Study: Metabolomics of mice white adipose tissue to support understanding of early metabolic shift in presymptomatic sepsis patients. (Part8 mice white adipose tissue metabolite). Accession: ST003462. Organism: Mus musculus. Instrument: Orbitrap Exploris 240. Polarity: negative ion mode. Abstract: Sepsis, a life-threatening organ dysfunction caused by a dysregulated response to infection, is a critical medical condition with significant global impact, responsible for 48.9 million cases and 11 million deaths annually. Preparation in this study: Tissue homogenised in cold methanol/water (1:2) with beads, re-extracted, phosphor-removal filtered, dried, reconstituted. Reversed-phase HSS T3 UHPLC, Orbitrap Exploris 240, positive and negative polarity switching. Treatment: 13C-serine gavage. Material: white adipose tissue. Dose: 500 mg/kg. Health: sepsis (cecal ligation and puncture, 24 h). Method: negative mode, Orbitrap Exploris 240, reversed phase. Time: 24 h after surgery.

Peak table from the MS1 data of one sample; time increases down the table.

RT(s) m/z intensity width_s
317 725.846 1.9e5 3
317 281.114 1.6e5 3
317 329.183 9.6e4 3
317 332.146 5.7e4 3
318 125.873 3.5e5 5
318 102.949 3.2e5 7
318 136.910 2.6e5 5
318 229.874 2.4e5 5
318 180.973 1.5e5 32
318 172.868 1.4e5 5
318 183.848 1.3e5 7
318 211.918 1.2e5 5
318 207.837 1.0e5 5
318 205.840 9.3e4 4
318 377.966 8.9e4 3
318 170.833 8.7e4 5
318 189.858 8.7e4 5
318 231.871 8.7e4 5
318 331.178 7.2e4 3
319 215.868 3.8e5 5
319 233.097 2.8e5 3
319 180.900 2.5e5 5
319 217.866 2.4e5 5
319 126.881 2.4e5 5
319 357.961 2.2e5 3
319 170.871 2.2e5 5
319 127.870 2.1e5 5
319 128.878 1.6e5 5
319 375.969 1.5e5 3
319 321.985 1.4e5 3
319 197.902 1.3e5 5
319 396.026 1.3e5 3
319 326.830 1.3e5 5
319 359.958 1.3e5 3
319 385.997 1.1e5 3
319 221.843 1.0e5 7
319 182.897 8.0e4 5
319 92.920 6.5e4 9
319 163.929 5.4e4 6
319 350.034 3.8e5 3
319 340.005 2.8e5 3
319 342.002 1.7e5 3
319 341.013 1.1e5 4
319 486.269 9.3e4 3
319 332.014 9.1e4 3
319 374.157 8.6e4 4
319 320.886 5.7e4 17
320 427.991 1.6e5 3
320 365.135 1.2e5 3
320 407.934 1.1e5 3
320 417.962 9.2e4 3
320 343.010 8.0e4 3
320 359.230 4.9e4 3
321 382.993 2.0e5 3
321 346.162 1.6e5 3
321 613.136 1.2e5 2
321 681.065 1.2e5 2
321 372.965 9.4e4 2
321 412.064 2.4e5 3
321 295.094 2.4e5 3
321 290.118 2.2e5 3
321 134.048 2.1e5 3
321 458.070 1.9e5 2
321 460.046 1.6e5 4
321 357.214 1.3e5 3
321 743.079 1.2e5 2
321 388.084 1.2e5 3
321 277.083 1.1e5 3
321 682.071 1.0e5 3
321 538.982 9.8e4 3
321 806.471 8.9e4 3
321 504.918 8.7e4 4
321 387.189 8.7e4 4
321 299.919 8.7e4 21
321 441.976 8.0e4 3
321 718.047 7.7e4 3
321 191.020 7.4e4 3
321 134.045 7.2e4 3
321 487.004 7.0e4 3
321 474.035 6.1e4 3
322 471.946 3.7e5 3
322 478.970 3.5e5 4
322 102.949 3.3e5 4
322 589.932 2.9e5 3
322 366.167 1.6e5 3
322 316.151 1.4e5 3
322 528.953 1.2e5 3
322 511.989 1.2e5 4
322 579.903 1.0e5 4
322 496.968 8.2e4 3
322 442.006 7.5e4 3
322 473.944 7.5e4 3
322 564.930 6.4e4 3
322 889.010 6.0e4 3
322 492.956 5.0e4 3
323 470.937 2.4e5 4
323 387.225 1.4e5 3
323 611.174 9.1e4 2
323 506.916 7.7e4 4
323 275.957 6.3e4 3
